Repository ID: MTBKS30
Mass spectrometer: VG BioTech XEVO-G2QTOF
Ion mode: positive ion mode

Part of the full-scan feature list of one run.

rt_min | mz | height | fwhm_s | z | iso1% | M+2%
3.01 | 169.087 | 2.0e2 | 3 | - | - | -
3.01 | 447.112 | 2.0e2 | 3 | - | - | -
3.01 | 153.129 | 1.7e2 | 3 | - | - | -
3.01 | 323.129 | 1.2e2 | 3 | - | - | -
3.01 | 691.173 | 3.2e2 | 7 | - | - | -
3.01 | 710.186 | 3.1e2 | 6 | - | - | -
3.01 | 165.092 | 2.4e2 | 2 | - | - | -
3.01 | 154.991 | 1.8e2 | 6 | - | - | -
3.01 | 130.010 | 1.7e2 | 4 | - | - | -
3.01 | 138.053 | 1.5e2 | 2 | - | - | -
3.01 | 113.963 | 1.4e2 | 4 | - | - | -
3.01 | 171.991 | 1.2e2 | 3 | - | - | -
3.02 | 365.138 | 3.1e2 | 2 | - | - | -
3.02 | 161.057 | 1.9e2 | 3 | - | - | -
3.02 | 173.109 | 1.8e2 | 3 | - | - | -
3.02 | 487.126 | 1.7e2 | 3 | - | - | -
3.02 | 236.073 | 1.4e2 | 2 | - | - | -
3.02 | 130.160 | 2.6e2 | 4 | - | - | -
3.02 | 186.957 | 1.9e2 | 4 | - | - | -
3.02 | 517.118 | 1.5e2 | 7 | - | - | -
3.02 | 151.074 | 1.4e2 | 7 | - | - | -
3.03 | 726.243 | 1.3e2 | 3 | - | - | -
3.03 | 347.129 | 2.5e2 | 3 | - | - | -
3.04 | 491.246 | 1.1e2 | 8 | - | - | -
3.05 | 191.063 | 1.7e2 | 4 | - | - | -
3.05 | 270.012 | 1.6e2 | 7 | - | - | -
3.06 | 731.158 | 2.1e2 | 7 | - | - | -
3.06 | 561.605 | 1.9e2 | 5 | - | - | -
3.06 | 265.155 | 1.8e2 | 6 | - | - | -
3.06 | 111.040 | 1.2e2 | 4 | - | - | -
3.10 | 135.044 | 4.1e2 | 6 | - | - | -
3.10 | 354.078 | 1.7e2 | 6 | - | - | -
3.10 | 735.156 | 1.5e2 | 5 | - | - | -
3.10 | 288.016 | 1.3e2 | 10 | - | - | -
3.11 | 171.104 | 3.8e2 | 7 | - | - | -
3.11 | 737.169 | 3.0e2 | 7 | - | - | -
3.11 | 270.007 | 2.7e2 | 7 | - | - | -
3.11 | 325.095 | 1.5e2 | 7 | - | - | -
3.11 | 558.599 | 1.5e2 | 7 | - | - | -
3.11 | 408.016 | 1.3e2 | 7 | - | - | -
3.11 | 454.010 | 1.2e2 | 5 | - | - | -
3.11 | 461.224 | 1.2e2 | 5 | - | - | -
3.13 | 378.203 | 2.4e2 | 4 | - | - | -
3.13 | 175.061 | 1.6e2 | 6 | - | - | -
3.13 | 129.054 | 1.4e2 | 7 | - | - | -
3.13 | 391.040 | 1.2e2 | 3 | - | - | -
3.14 | 378.218 | 3.7e2 | 2 | - | - | -
3.14 | 139.039 | 2.4e2 | 3 | - | - | -
3.14 | 141.957 | 1.6e2 | 3 | - | - | -
3.14 | 763.127 | 1.5e2 | 4 | - | - | -
3.14 | 472.248 | 1.4e2 | 4 | - | - | -
3.14 | 134.035 | 1.4e2 | 8 | - | - | -
3.14 | 579.275 | 1.2e2 | 5 | - | - | -
3.15 | 365.059 | 2.9e2 | 4 | - | - | -
3.15 | 270.001 | 2.8e2 | 8 | - | - | -
3.15 | 344.128 | 2.2e2 | 3 | - | - | -
3.15 | 693.218 | 2.1e2 | 9 | - | - | -
3.15 | 387.209 | 1.7e2 | 6 | - | - | -
3.15 | 459.124 | 1.5e2 | 3 | - | - | -
3.16 | 597.179 | 4.0e2 | 3 | - | - | -
3.16 | 217.153 | 2.7e2 | 2 | - | - | -
3.16 | 498.004 | 2.0e2 | 6 | - | - | -
3.16 | 148.059 | 1.5e2 | 14 | - | - | -
3.16 | 377.088 | 1.2e2 | 4 | - | - | -
3.17 | 578.265 | 3.7e2 | 4 | - | - | -
3.17 | 102.011 | 1.3e2 | 8 | - | - | -
3.17 | 711.191 | 1.3e2 | 4 | - | - | -
3.17 | 471.132 | 1.2e2 | 4 | - | - | -
3.18 | 127.075 | 2.4e2 | 11 | - | - | -
3.18 | 354.097 | 2.2e2 | 4 | - | - | -
3.18 | 454.025 | 2.2e2 | 6 | - | - | -
3.18 | 238.058 | 2.0e2 | 2 | - | - | -
3.18 | 707.168 | 2.0e2 | 4 | - | - | -
3.18 | 130.048 | 1.9e2 | 5 | - | - | -
3.18 | 354.087 | 3.1e2 | 2 | - | - | -
3.18 | 693.194 | 1.8e2 | 6 | - | - | -
3.18 | 710.221 | 1.3e2 | 2 | - | - | -
3.18 | 675.185 | 1.3e2 | 3 | - | - | -
3.19 | 149.930 | 1.2e2 | 5 | - | - | -
3.20 | 641.182 | 2.1e2 | 4 | - | - | -
3.20 | 484.209 | 1.9e2 | 4 | - | - | -
3.20 | 325.065 | 1.6e2 | 6 | - | - | -
3.20 | 154.988 | 1.2e2 | 3 | - | - | -
3.20 | 171.995 | 1.1e2 | 5 | - | - | -
3.20 | 535.146 | 3.2e2 | 3 | - | - | -
3.20 | 641.170 | 1.9e2 | 5 | - | - | -
3.20 | 113.966 | 1.4e2 | 1 | - | - | -
3.20 | 723.218 | 1.2e2 | 4 | - | - | -
3.23 | 484.201 | 3.9e2 | 4 | - | - | -
3.23 | 111.019 | 3.2e2 | 5 | - | - | -
3.23 | 130.009 | 1.5e2 | 4 | - | - | -
3.23 | 422.136 | 1.2e2 | 4 | - | - | -
3.24 | 387.203 | 3.7e2 | 3 | - | - | -
3.24 | 171.991 | 1.7e2 | 4 | - | - | -
3.24 | 154.992 | 1.6e2 | 4 | - | - | -
3.24 | 129.018 | 1.3e2 | 6 | - | - | -
3.24 | 113.961 | 1.2e2 | 5 | - | - | -
3.25 | 110.020 | 3.9e2 | 3 | - | - | -
3.25 | 472.246 | 2.1e2 | 4 | - | - | -
3.25 | 210.147 | 1.7e2 | 3 | - | - | -
3.25 | 184.983 | 1.2e2 | 6 | - | - | -
3.25 | 517.142 | 3.5e2 | 2 | 1 | 44 | -
3.25 | 182.985 | 2.0e2 | 5 | - | - | -
3.25 | 208.141 | 1.5e2 | 3 | - | - | -
3.25 | 112.017 | 1.2e2 | 7 | - | - | -
3.26 | 448.218 | 2.7e2 | 2 | - | - | -
3.26 | 130.007 | 2.7e2 | 9 | - | - | -
3.26 | 171.061 | 1.2e2 | 2 | - | - | -
3.28 | 110.020 | 4.1e2 | 3 | - | - | -
3.28 | 297.080 | 1.3e2 | 3 | - | - | -
3.28 | 710.222 | 1.4e2 | 4 | - | - | -
3.28 | 170.080 | 1.3e2 | 2 | - | - | -
3.28 | 481.176 | 1.2e2 | 5 | - | - | -
3.29 | 707.191 | 2.6e2 | 6 | - | - | -
3.29 | 202.949 | 1.9e2 | 2 | - | - | -
3.29 | 191.140 | 1.8e2 | 1 | - | - | -
3.29 | 343.078 | 2.5e2 | 2 | - | - | -
3.29 | 709.168 | 2.5e2 | 2 | - | - | -
3.29 | 167.108 | 1.9e2 | 5 | - | - | -
3.30 | 424.177 | 1.9e2 | 3 | - | - | -
3.30 | 515.111 | 1.5e2 | 8 | - | - | -
3.30 | 289.071 | 1.3e2 | 2 | - | - | -
3.30 | 206.083 | 1.3e2 | 2 | - | - | -
3.30 | 128.951 | 3.2e2 | 3 | - | - | -
3.30 | 461.141 | 3.1e2 | 3 | - | - | -
3.30 | 405.163 | 1.7e2 | 3 | - | - | -
3.30 | 165.048 | 1.4e2 | 2 | - | - | -
3.30 | 147.116 | 1.3e2 | 3 | - | - | -
3.31 | 147.044 | 4.1e2 | 2 | - | - | -
3.31 | 405.168 | 2.8e2 | 4 | - | - | -
3.31 | 140.070 | 2.2e2 | 3 | - | - | -
3.31 | 707.166 | 2.0e2 | 8 | - | - | -
3.31 | 171.995 | 1.9e2 | 4 | - | - | -
3.31 | 153.092 | 1.5e2 | 3 | - | - | -
3.31 | 193.084 | 2.8e2 | 3 | - | - | -
3.31 | 515.122 | 2.5e2 | 13 | - | - | -
3.31 | 186.955 | 2.4e2 | 8 | - | - | -
3.31 | 294.123 | 2.1e2 | 3 | - | - | -
3.31 | 197.078 | 1.9e2 | 3 | - | - | -
3.31 | 302.126 | 1.7e2 | 3 | - | - | -
3.31 | 143.040 | 1.6e2 | 5 | - | - | -
3.32 | 182.081 | 3.8e2 | 4 | - | - | -
3.32 | 746.168 | 1.7e2 | 2 | - | - | -
3.32 | 356.110 | 1.6e2 | 3 | - | - | -
3.32 | 169.972 | 1.6e2 | 3 | - | - | -
3.32 | 130.004 | 1.3e2 | 6 | - | - | -
3.33 | 131.048 | 1.4e2 | 2 | - | - | -
3.33 | 359.166 | 1.4e2 | 3 | - | - | -
3.34 | 578.263 | 2.4e2 | 5 | - | - | -
3.34 | 710.191 | 2.0e2 | 4 | - | - | -
3.34 | 225.153 | 1.1e2 | 8 | - | - | -
3.35 | 197.119 | 2.1e2 | 5 | - | - | -
3.35 | 141.959 | 1.6e2 | 8 | - | - | -
3.35 | 129.017 | 1.5e2 | 12 | - | - | -
3.35 | 185.118 | 1.2e2 | 12 | - | - | -
3.38 | 212.164 | 3.9e2 | 4 | - | - | -
3.38 | 425.064 | 1.9e2 | 6 | - | - | -
3.38 | 175.151 | 1.8e2 | 4 | - | - | -
3.38 | 148.057 | 1.3e2 | 6 | - | - | -
3.38 | 127.072 | 1.2e2 | 8 | - | - | -
3.40 | 175.058 | 3.9e2 | 2 | - | - | -
3.40 | 392.041 | 2.3e2 | 4 | - | - | -
3.40 | 111.043 | 1.9e2 | 3 | - | - | -
3.40 | 171.102 | 1.6e2 | 6 | - | - | -
3.40 | 377.082 | 1.5e2 | 6 | - | - | -
3.40 | 148.065 | 1.3e2 | 5 | - | - | -
3.41 | 408.011 | 3.2e2 | 5 | - | - | -
3.41 | 227.163 | 2.9e2 | 4 | - | - | -
3.41 | 139.039 | 2.8e2 | 5 | - | - | -
3.41 | 528.280 | 1.9e2 | 6 | - | - | -
3.42 | 167.141 | 2.2e2 | 5 | - | - | -
3.42 | 372.130 | 2.0e2 | 6 | - | - | -
3.42 | 425.079 | 1.9e2 | 3 | - | - | -
3.43 | 110.020 | 3.5e2 | 7 | - | - | -
3.43 | 112.017 | 1.7e2 | 9 | - | - | -
3.43 | 199.984 | 1.3e2 | 12 | - | - | -
3.43 | 322.152 | 1.2e2 | 6 | - | - | -
3.44 | 175.073 | 2.0e2 | 6 | - | - | -
3.44 | 871.231 | 1.6e2 | 8 | - | - | -
3.45 | 177.052 | 3.7e2 | 8 | - | - | -
3.45 | 707.188 | 3.0e2 | 8 | - | - | -
3.45 | 478.143 | 1.3e2 | 8 | - | - | -
3.46 | 165.127 | 2.7e2 | 6 | - | - | -
3.46 | 165.088 | 1.8e2 | 6 | - | - | -
3.46 | 707.175 | 1.7e2 | 5 | - | - | -
3.46 | 147.076 | 1.3e2 | 7 | - | - | -
3.48 | 191.143 | 3.7e2 | 4 | - | - | -
3.48 | 147.115 | 3.6e2 | 6 | - | - | -
3.48 | 113.060 | 2.9e2 | 4 | - | - | -
3.48 | 571.184 | 2.8e2 | 7 | - | - | -
3.48 | 595.172 | 2.4e2 | 7 | - | - | -
3.48 | 137.095 | 1.4e2 | 7 | - | - | -
3.49 | 95.085 | 3.9e2 | 4 | - | - | -
3.49 | 459.208 | 1.2e2 | 6 | - | - | -
3.49 | 133.100 | 1.2e2 | 8 | - | - | -
3.49 | 215.071 | 1.1e2 | 7 | - | - | -
3.53 | 190.957 | 1.5e2 | 6 | - | - | -
3.55 | 153.130 | 1.2e2 | 9 | - | - | -
3.55 | 645.153 | 3.1e2 | 6 | - | - | -
3.55 | 465.098 | 2.8e2 | 5 | - | - | -
